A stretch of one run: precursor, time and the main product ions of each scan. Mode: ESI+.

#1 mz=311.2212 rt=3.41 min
m/e | RelativeIntensity
---: | ---:
107.086 | 47.6
109.102 | 27.4
123.081 | 29.3
125.096 | 100.0
127.112 | 45.2
155.107 | 34.1
165.127 | 26.0
175.148 | 41.0
189.127 | 31.7
193.159 | 43.1

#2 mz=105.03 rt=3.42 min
m/e | RelativeIntensity
---: | ---:
103.054 | 1.6
105.034 | 100.0

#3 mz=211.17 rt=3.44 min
m/e | RelativeIntensity
---: | ---:
105.070 | 17.1
107.086 | 19.9
119.086 | 31.6
125.096 | 42.2
133.101 | 64.0
135.117 | 100.0
141.091 | 26.7
147.117 | 17.2
175.148 | 68.4
193.122 | 20.3

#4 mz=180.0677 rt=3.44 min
m/e | RelativeIntensity
---: | ---:
105.034 | 100.0
106.037 | 3.9
115.007 | 8.0
131.001 | 1.2
133.017 | 22.1
151.028 | 10.8
173.048 | 3.3
174.985 | 3.1
175.027 | 2.3

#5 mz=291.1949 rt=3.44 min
m/e | RelativeIntensity
---: | ---:
107.050 | 27.7
109.065 | 28.4
119.086 | 25.7
135.080 | 33.3
149.096 | 32.8
163.111 | 38.4
245.070 | 25.2
263.080 | 25.7
273.185 | 53.0
291.195 | 100.0

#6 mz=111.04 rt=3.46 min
m/e | RelativeIntensity
---: | ---:
111.044 | 36.0
111.081 | 100.0

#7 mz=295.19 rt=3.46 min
m/e | RelativeIntensity
---: | ---:
107.086 | 15.8
121.101 | 17.0
125.060 | 29.0
127.112 | 24.5
135.044 | 16.7
163.111 | 19.7
181.122 | 17.1
191.107 | 25.2
209.117 | 100.0
295.187 | 15.1

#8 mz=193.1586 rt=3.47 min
m/e | RelativeIntensity
---: | ---:
105.070 | 9.4
107.086 | 21.4
119.086 | 19.2
133.101 | 43.7
135.117 | 100.0
137.096 | 6.9
147.117 | 10.4
161.059 | 5.9
175.148 | 52.3
193.159 | 26.5

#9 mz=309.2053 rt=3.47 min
m/e | RelativeIntensity
---: | ---:
109.065 | 21.7
123.081 | 31.3
125.096 | 25.5
127.112 | 26.6
163.112 | 29.8
205.122 | 72.0
223.132 | 33.6
273.184 | 28.2
291.195 | 67.5
309.203 | 100.0

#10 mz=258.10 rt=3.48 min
m/e | RelativeIntensity
---: | ---:
105.034 | 92.5
133.017 | 6.6
163.075 | 5.8
179.001 | 19.1
191.059 | 23.1
197.012 | 100.0
209.069 | 6.5
215.023 | 35.6
237.044 | 6.5
249.100 | 4.2

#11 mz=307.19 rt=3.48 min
m/e | RelativeIntensity
---: | ---:
107.086 | 4.5
123.081 | 5.0
127.039 | 4.8
135.080 | 4.9
149.096 | 4.8
151.075 | 6.2
163.112 | 6.0
271.168 | 4.5
289.179 | 10.4
307.187 | 100.0

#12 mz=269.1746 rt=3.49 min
m/e | RelativeIntensity
---: | ---:
107.086 | 64.7
121.101 | 48.5
131.085 | 35.1
133.101 | 43.8
135.117 | 43.8
149.132 | 100.0
159.117 | 92.4
165.127 | 42.4
177.127 | 39.1
269.174 | 74.4

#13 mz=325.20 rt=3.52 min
m/e | RelativeIntensity
---: | ---:
107.086 | 55.1
123.080 | 42.8
125.096 | 40.1
137.096 | 41.1
139.075 | 40.9
149.096 | 41.3
163.112 | 54.4
289.179 | 100.0
307.189 | 62.9
325.197 | 85.8

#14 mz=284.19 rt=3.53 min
m/e | RelativeIntensity
---: | ---:
105.034 | 38.7
106.037 | 4.7
121.101 | 4.1
139.113 | 3.8
163.075 | 100.0
192.966 | 3.7
197.012 | 22.4
204.033 | 4.0
215.022 | 4.5
266.182 | 5.2

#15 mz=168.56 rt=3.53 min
m/e | RelativeIntensity
---: | ---:
105.034 | 100.0
106.037 | 5.2
107.086 | 8.0
109.101 | 2.9
112.991 | 4.7
115.007 | 5.8
131.002 | 4.3
133.017 | 12.4
151.028 | 5.8
151.112 | 3.7

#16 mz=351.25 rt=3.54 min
m/e | RelativeIntensity
---: | ---:
107.086 | 98.6
111.081 | 88.3
119.086 | 81.9
121.101 | 77.9
133.101 | 88.2
147.117 | 92.5
161.132 | 84.5
259.205 | 71.9
277.216 | 100.0
333.205 | 73.8

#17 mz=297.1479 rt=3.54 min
m/e | RelativeIntensity
---: | ---:
107.050 | 34.2
119.049 | 21.5
133.065 | 43.1
135.044 | 74.9
137.060 | 84.6
144.093 | 27.8
225.091 | 100.0
227.107 | 22.1
279.137 | 55.0
297.146 | 23.2

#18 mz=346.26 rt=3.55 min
m/e | RelativeIntensity
---: | ---:
107.086 | 54.9
109.101 | 59.6
123.080 | 52.5
125.096 | 51.2
133.101 | 60.4
149.133 | 59.7
155.106 | 64.2
173.117 | 99.7
195.138 | 59.2
275.200 | 100.0

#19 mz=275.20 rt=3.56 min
m/e | RelativeIntensity
---: | ---:
105.070 | 29.0
107.086 | 16.9
119.086 | 30.6
133.101 | 44.5
145.101 | 18.0
147.117 | 32.0
159.117 | 15.2
252.070 | 14.9
257.189 | 17.2
275.200 | 100.0

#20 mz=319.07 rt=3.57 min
m/e | RelativeIntensity
---: | ---:
105.034 | 12.3
109.101 | 1.9
202.981 | 3.3
204.997 | 1.6
220.992 | 21.7
243.013 | 16.6
261.023 | 100.0
275.039 | 11.8
301.054 | 8.2
319.066 | 7.5

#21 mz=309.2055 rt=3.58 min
m/e | RelativeIntensity
---: | ---:
109.065 | 21.6
123.081 | 24.9
125.096 | 20.9
127.112 | 33.5
163.111 | 24.3
205.122 | 91.6
223.132 | 41.7
273.184 | 32.1
291.195 | 78.3
309.203 | 100.0

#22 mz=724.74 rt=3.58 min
m/e | RelativeIntensity
---: | ---:
117.070 | 1.3
123.081 | 1.1
125.060 | 1.3
127.039 | 1.7
305.053 | 1.2
375.651 | 1.2
386.098 | 2.1
389.086 | 14.0
404.110 | 22.5
419.133 | 100.0

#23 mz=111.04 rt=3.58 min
m/e | RelativeIntensity
---: | ---:
111.044 | 41.4
111.081 | 100.0

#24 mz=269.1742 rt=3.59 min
m/e | RelativeIntensity
---: | ---:
107.086 | 68.0
117.070 | 30.7
121.101 | 46.7
131.085 | 33.9
133.101 | 48.2
135.117 | 37.7
149.132 | 100.0
159.117 | 98.9
177.127 | 44.5
269.174 | 88.9

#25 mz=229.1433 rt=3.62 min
m/e | RelativeIntensity
---: | ---:
101.024 | 1.2
103.039 | 1.5
107.086 | 1.1
109.101 | 100.0
111.081 | 4.6
119.086 | 8.5
137.096 | 6.2
155.107 | 15.6
173.117 | 20.6
229.143 | 30.6

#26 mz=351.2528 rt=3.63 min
m/e | RelativeIntensity
---: | ---:
105.070 | 65.0
107.086 | 72.9
111.081 | 94.3
119.086 | 72.1
121.101 | 56.7
133.101 | 70.1
147.117 | 75.7
161.132 | 82.2
259.205 | 81.9
277.216 | 100.0

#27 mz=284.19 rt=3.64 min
m/e | RelativeIntensity
---: | ---:
105.034 | 42.9
106.037 | 16.8
117.091 | 3.4
125.837 | 2.9
163.075 | 100.0
179.002 | 5.4
197.012 | 36.8
215.022 | 14.3
244.065 | 6.4

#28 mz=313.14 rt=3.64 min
m/e | RelativeIntensity
---: | ---:
107.049 | 10.6
107.086 | 2.1
125.096 | 2.6
199.075 | 4.4
225.054 | 4.5
227.069 | 3.3
241.086 | 7.0
253.122 | 2.3
295.132 | 100.0
313.141 | 5.1

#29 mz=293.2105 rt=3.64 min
m/e | RelativeIntensity
---: | ---:
105.070 | 35.9
107.086 | 53.3
119.086 | 38.4
133.101 | 47.7
147.117 | 40.3
149.096 | 46.6
151.112 | 37.8
163.111 | 32.9
275.200 | 100.0
293.210 | 56.3

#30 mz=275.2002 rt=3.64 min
m/e | RelativeIntensity
---: | ---:
105.070 | 27.7
107.086 | 11.5
119.086 | 29.2
131.085 | 14.8
133.101 | 42.4
145.101 | 17.1
147.117 | 31.3
159.117 | 18.8
257.190 | 16.2
275.200 | 100.0

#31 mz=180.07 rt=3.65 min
m/e | RelativeIntensity
---: | ---:
105.034 | 100.0
106.037 | 3.3
112.991 | 5.9
115.007 | 3.4
131.002 | 6.1
133.017 | 5.9
149.012 | 3.6
151.027 | 2.0
171.033 | 2.4
173.048 | 12.6

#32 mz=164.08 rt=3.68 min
m/e | RelativeIntensity
---: | ---:
104.062 | 2.2
105.034 | 41.3
106.037 | 100.0
116.966 | 3.4
117.966 | 5.0
131.049 | 2.7
139.982 | 7.8
140.982 | 23.1
149.060 | 7.9
164.079 | 54.9

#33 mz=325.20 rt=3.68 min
m/e | RelativeIntensity
---: | ---:
107.086 | 50.1
109.065 | 31.8
123.080 | 38.7
125.096 | 43.2
135.080 | 33.3
137.096 | 43.7
163.112 | 33.0
289.179 | 63.9
307.188 | 43.1
325.197 | 100.0

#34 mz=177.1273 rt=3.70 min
m/e | RelativeIntensity
---: | ---:
105.070 | 6.1
107.086 | 7.2
117.070 | 11.0
131.086 | 14.6
133.101 | 22.9
135.117 | 8.9
149.023 | 8.5
149.133 | 15.0
159.117 | 37.9
177.127 | 100.0

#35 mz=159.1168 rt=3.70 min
m/e | RelativeIntensity
---: | ---:
105.034 | 2.8
105.070 | 5.6
117.070 | 26.4
128.951 | 4.7
131.086 | 29.6
135.945 | 2.1
146.961 | 2.3
153.956 | 1.6
157.101 | 2.1
159.117 | 100.0

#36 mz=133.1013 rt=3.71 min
m/e | RelativeIntensity
---: | ---:
103.054 | 1.7
105.070 | 70.5
115.054 | 0.7
118.078 | 0.8
131.086 | 5.6
133.101 | 100.0

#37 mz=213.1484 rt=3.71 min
m/e | RelativeIntensity
---: | ---:
107.086 | 71.9
111.081 | 23.6
117.070 | 22.7
121.101 | 37.9
133.101 | 46.7
135.117 | 61.7
149.132 | 100.0
159.117 | 50.9
177.128 | 24.1
195.138 | 31.7

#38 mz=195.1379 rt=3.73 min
m/e | RelativeIntensity
---: | ---:
107.086 | 60.2
117.070 | 31.5
121.101 | 26.5
131.085 | 34.6
133.101 | 91.2
135.117 | 92.3
149.132 | 78.8
159.117 | 67.2
177.127 | 44.4
195.138 | 100.0

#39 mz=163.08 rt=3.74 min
m/e | RelativeIntensity
---: | ---:
105.034 | 73.0
107.086 | 1.1
116.966 | 19.3
131.049 | 1.7
139.982 | 100.0
145.064 | 1.8

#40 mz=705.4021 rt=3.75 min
m/e | RelativeIntensity
---: | ---:
253.055 | 23.6
279.070 | 30.7
293.086 | 23.4
339.144 | 30.1
357.154 | 41.6
375.164 | 100.0
375.212 | 63.7
393.152 | 19.1
411.164 | 28.8
429.174 | 24.0

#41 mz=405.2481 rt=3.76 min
m/e | RelativeIntensity
---: | ---:
107.086 | 23.5
125.096 | 99.2
143.106 | 13.7
171.101 | 26.9
189.112 | 100.0
217.143 | 53.5
227.127 | 44.6
245.138 | 48.9
369.227 | 17.7
387.239 | 20.8

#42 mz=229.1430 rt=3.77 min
m/e | RelativeIntensity
---: | ---:
103.039 | 2.5
109.101 | 100.0
111.081 | 5.5
119.086 | 8.0
137.096 | 5.8
147.117 | 2.6
155.106 | 13.8
173.117 | 25.2
176.096 | 2.7
229.143 | 39.2

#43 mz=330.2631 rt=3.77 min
m/e | RelativeIntensity
---: | ---:
107.086 | 28.9
109.101 | 62.3
121.101 | 28.9
125.096 | 38.7
133.101 | 26.8
149.132 | 53.5
155.106 | 64.5
173.117 | 100.0
195.138 | 41.5
277.215 | 64.8

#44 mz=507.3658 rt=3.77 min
m/e | RelativeIntensity
---: | ---:
107.086 | 44.7
109.101 | 40.8
121.101 | 45.1
125.096 | 49.0
133.101 | 45.5
139.112 | 49.3
147.117 | 65.3
151.111 | 44.5
251.125 | 48.2
277.216 | 100.0

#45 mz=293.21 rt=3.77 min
m/e | RelativeIntensity
---: | ---:
107.086 | 46.0
119.086 | 36.7
133.101 | 29.7
137.096 | 38.6
147.117 | 30.5
149.096 | 51.6
151.112 | 90.0
163.112 | 42.0
275.200 | 100.0
293.211 | 99.6

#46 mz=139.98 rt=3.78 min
m/e | RelativeIntensity
---: | ---:
116.966 | 100.0
122.105 | 1.8
139.982 | 67.6

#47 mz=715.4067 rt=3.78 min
m/e | RelativeIntensity
---: | ---:
229.052 | 3.7
245.047 | 45.5
257.083 | 6.5
267.067 | 100.0
271.062 | 4.0
285.078 | 43.2
349.146 | 42.3
367.156 | 37.1
369.195 | 5.6
385.161 | 9.1

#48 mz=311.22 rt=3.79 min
m/e | RelativeIntensity
---: | ---:
107.086 | 66.6
109.101 | 40.9
121.101 | 44.1
123.081 | 44.0
125.096 | 87.5
133.101 | 41.5
137.096 | 41.6
149.096 | 44.0
275.200 | 94.2
293.210 | 100.0

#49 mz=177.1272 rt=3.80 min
m/e | RelativeIntensity
---: | ---:
105.070 | 5.8
107.086 | 7.3
117.070 | 11.2
121.101 | 4.2
131.085 | 12.3
133.101 | 21.6
135.117 | 6.7
149.132 | 13.9
159.117 | 38.1
177.127 | 100.0

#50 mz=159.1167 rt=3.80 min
m/e | RelativeIntensity
---: | ---:
105.070 | 6.4
115.054 | 1.8
117.070 | 27.9
128.951 | 1.5
129.070 | 1.1
131.086 | 29.9
135.945 | 0.6
144.093 | 1.4
157.101 | 1.6
159.117 | 100.0

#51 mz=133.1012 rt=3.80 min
m/e | RelativeIntensity
---: | ---:
103.054 | 0.9
105.070 | 74.6
131.086 | 5.7
133.101 | 100.0

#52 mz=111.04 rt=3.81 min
m/e | RelativeIntensity
---: | ---:
105.044 | 100.0

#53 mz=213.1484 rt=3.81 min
m/e | RelativeIntensity
---: | ---:
107.086 | 60.9
117.070 | 25.8
121.101 | 41.1
131.086 | 26.2
133.101 | 41.0
135.117 | 57.2
149.132 | 100.0
159.116 | 52.9
177.127 | 16.4
195.138 | 21.9

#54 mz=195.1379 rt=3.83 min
m/e | RelativeIntensity
---: | ---:
107.086 | 65.2
117.070 | 37.5
121.102 | 28.4
131.085 | 32.5
133.101 | 93.6
135.117 | 99.1
149.132 | 69.2
159.117 | 66.5
177.127 | 42.3
195.138 | 100.0

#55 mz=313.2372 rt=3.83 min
m/e | RelativeIntensity
---: | ---:
107.086 | 64.7
109.101 | 100.0
121.101 | 59.3
123.081 | 42.0
125.096 | 61.6
135.117 | 49.0
139.112 | 62.5
147.117 | 43.6
173.117 | 42.7
277.216 | 93.0

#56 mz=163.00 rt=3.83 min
m/e | RelativeIntensity
---: | ---:
105.034 | 23.1
107.086 | 1.6
116.966 | 29.0
121.101 | 1.1
131.049 | 2.0
139.982 | 100.0
145.065 | 2.0

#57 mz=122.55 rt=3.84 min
m/e | RelativeIntensity
---: | ---:
100.025 | 19.7
105.034 | 15.3
116.966 | 100.0
117.966 | 42.5

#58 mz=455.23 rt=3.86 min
m/e | RelativeIntensity
---: | ---:
107.086 | 0.7
109.065 | 0.5
123.080 | 0.6
125.096 | 1.8
189.112 | 1.9
211.094 | 14.1
245.137 | 2.6
267.120 | 12.4
409.255 | 4.0
455.223 | 100.0

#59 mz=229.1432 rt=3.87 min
m/e | RelativeIntensity
---: | ---:
103.039 | 2.3
107.086 | 2.0
109.101 | 100.0
111.081 | 4.5
119.086 | 9.4
137.096 | 6.7
155.107 | 15.8
173.117 | 26.0
212.065 | 2.7
229.143 | 37.1

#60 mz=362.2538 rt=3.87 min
m/e | RelativeIntensity
---: | ---:
107.086 | 31.8
109.102 | 25.7
121.101 | 27.7
123.081 | 26.5
125.096 | 100.0
189.112 | 26.6
193.122 | 27.4
209.117 | 33.6
213.112 | 35.7
291.195 | 71.3

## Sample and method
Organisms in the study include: Homo sapiens, Felis catus
Acquired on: qExactive
Preparation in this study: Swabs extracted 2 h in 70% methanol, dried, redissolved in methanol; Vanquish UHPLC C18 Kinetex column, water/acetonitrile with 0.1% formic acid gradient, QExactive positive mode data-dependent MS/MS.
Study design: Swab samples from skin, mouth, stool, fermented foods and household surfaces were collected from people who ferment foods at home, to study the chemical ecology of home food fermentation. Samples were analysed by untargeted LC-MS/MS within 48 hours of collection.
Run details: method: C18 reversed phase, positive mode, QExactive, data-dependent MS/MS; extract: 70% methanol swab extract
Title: Fermentation Festival Samples GNPS
Accession: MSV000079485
